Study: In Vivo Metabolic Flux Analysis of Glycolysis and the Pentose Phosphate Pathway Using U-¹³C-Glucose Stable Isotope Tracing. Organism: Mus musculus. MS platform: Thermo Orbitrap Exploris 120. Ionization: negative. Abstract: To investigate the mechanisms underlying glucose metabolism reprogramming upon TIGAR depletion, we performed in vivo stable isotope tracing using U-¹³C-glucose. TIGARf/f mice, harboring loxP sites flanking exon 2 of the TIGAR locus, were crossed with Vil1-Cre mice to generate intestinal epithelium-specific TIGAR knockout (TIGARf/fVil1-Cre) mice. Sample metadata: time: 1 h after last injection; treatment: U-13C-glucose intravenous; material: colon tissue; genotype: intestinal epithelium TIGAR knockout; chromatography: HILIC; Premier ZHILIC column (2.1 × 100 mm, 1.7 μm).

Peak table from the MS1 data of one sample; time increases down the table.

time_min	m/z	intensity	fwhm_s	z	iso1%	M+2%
0.93	599.320	1.0e6	40	-	-	-
0.93	522.284	7.8e5	39	1	27	-
0.94	116.929	1.5e6	10	-	-	-
0.94	141.017	4.3e5	9	-	-	-
0.95	168.989	4.9e5	3	-	-	-
0.95	562.255	3.7e5	26	1	31	-
0.95	146.966	3.7e5	6	-	-	-
0.96	112.052	3.9e5	19	-	-	-
0.97	257.078	5.2e5	4	1	17	-
0.97	243.171	2.2e5	8	1	14	-
0.98	168.989	4.7e5	2	-	-	-
0.99	80.965	4.3e5	3	-	-	-
0.99	597.305	4.6e5	30	-	-	-
0.99	119.976	3.7e5	6	-	-	-
1.00	369.228	4.7e5	13	-	-	-
1.00	621.305	3.7e5	36	-	-	-
1.01	154.947	5.5e5	26	-	-	-
1.01	196.994	2.4e5	26	-	-	-
1.02	172.958	3.7e5	20	-	-	-
1.03	168.989	4.5e5	2	-	-	-
1.05	333.113	4.8e5	8	1	15	-
1.05	129.019	2.9e5	3	-	-	-
1.05	149.987	2.5e5	3	-	-	-
1.05	176.998	2.3e5	3	-	-	-
1.05	233.013	6.8e5	3	1	10	5
1.06	168.989	4.8e5	1	-	-	-
1.06	146.966	4.3e5	3	-	-	-
1.08	87.009	6.7e5	3	1	12	10
1.08	168.989	4.5e5	1	-	-	-
1.08	90.019	2.0e5	3	-	-	-
1.09	233.972	2.2e5	3	-	-	-
1.10	134.895	5.0e5	9	-	-	-
1.10	175.018	4.2e5	4	-	-	-
1.11	168.989	4.5e5	5	-	-	-
1.12	266.089	9.1e5	4	1	12	-
1.12	302.066	6.6e5	4	1	13	38
1.12	326.111	2.3e5	4	-	-	-
1.13	467.301	3.5e5	14	1	30	-
1.13	116.929	1.4e6	3	-	-	-
1.13	201.026	1.3e6	20	-	-	-
1.14	571.289	5.2e5	33	-	-	-
1.15	194.013	4.0e5	1	-	-	-
1.15	503.268	2.1e5	10	-	-	-
1.16	572.219	2.9e5	14	-	-	-
1.16	201.025	1.2e6	2	-	-	-
1.18	85.004	5.5e5	28	-	-	-
1.19	168.989	4.0e5	2	-	-	-
1.19	172.958	3.7e5	6	-	-	-
1.20	285.207	2.3e5	10	1	19	-
1.21	82.954	4.2e5	2	-	-	-
1.21	194.906	3.9e5	13	-	-	-
1.22	236.992	3.3e5	26	-	-	-
1.22	146.966	5.6e5	10	-	-	-
1.24	201.026	1.5e6	5	-	-	-
1.25	111.020	7.5e5	1	-	-	-
1.26	147.030	5.3e5	3	1	7	-
1.26	85.004	4.1e5	2	-	-	-
1.26	110.025	9.9e5	1	-	-	-
1.26	197.023	7.9e5	5	-	-	-
1.26	168.989	3.9e5	3	-	-	-
1.26	152.035	5.8e5	1	-	-	-
1.27	116.929	1.8e6	8	-	-	-
1.27	177.034	3.8e5	1	-	-	-
1.27	80.917	3.2e5	2	-	-	-
1.27	150.023	1.6e6	1	-	-	-
1.28	111.020	2.1e6	2	1	8	-
1.28	328.040	3.4e5	3	1	14	-
1.28	407.056	3.2e5	3	1	22	16
1.28	324.986	2.2e5	5	-	-	-
1.28	85.004	5.9e5	8	-	-	-
1.28	531.083	3.7e5	2	1	29	13
1.28	158.939	2.6e5	49	-	-	-
1.28	344.014	2.4e5	3	-	-	-
1.29	116.929	2.0e6	4	-	-	-
1.29	487.132	1.7e6	2	1	26	8
1.29	325.053	1.3e6	3	1	14	16
1.29	325.065	1.0e6	3	1	15	4
1.29	153.031	9.2e5	4	1	10	-
1.29	525.088	8.1e5	2	1	25	9
1.29	246.072	6.6e5	3	-	-	-
1.29	509.114	6.4e5	2	1	23	9
1.29	547.057	2.9e5	2	1	29	21
1.29	182.046	2.3e5	3	-	-	-
1.29	152.035	9.1e5	2	1	10	10
1.29	202.079	6.8e5	5	1	17	-
1.29	140.035	5.5e5	3	1	8	-
1.29	247.076	4.8e5	3	-	-	-
1.29	248.079	3.8e5	4	-	-	-
1.29	244.060	3.3e5	3	-	-	-
1.29	228.051	3.0e5	3	1	21	-
1.29	78.919	3.0e5	5	-	-	-
1.29	82.030	2.8e5	3	-	-	-
1.30	177.034	1.5e6	2	1	6	5
1.30	203.087	4.1e5	5	-	-	-
1.30	322.988	2.3e5	4	1	13	-
1.30	197.023	9.3e5	1	-	-	-
1.30	80.965	5.8e5	3	-	-	-
1.30	152.019	2.3e5	4	-	-	-
1.31	417.057	6.7e5	2	1	19	9
1.31	126.905	2.1e6	1	-	-	-
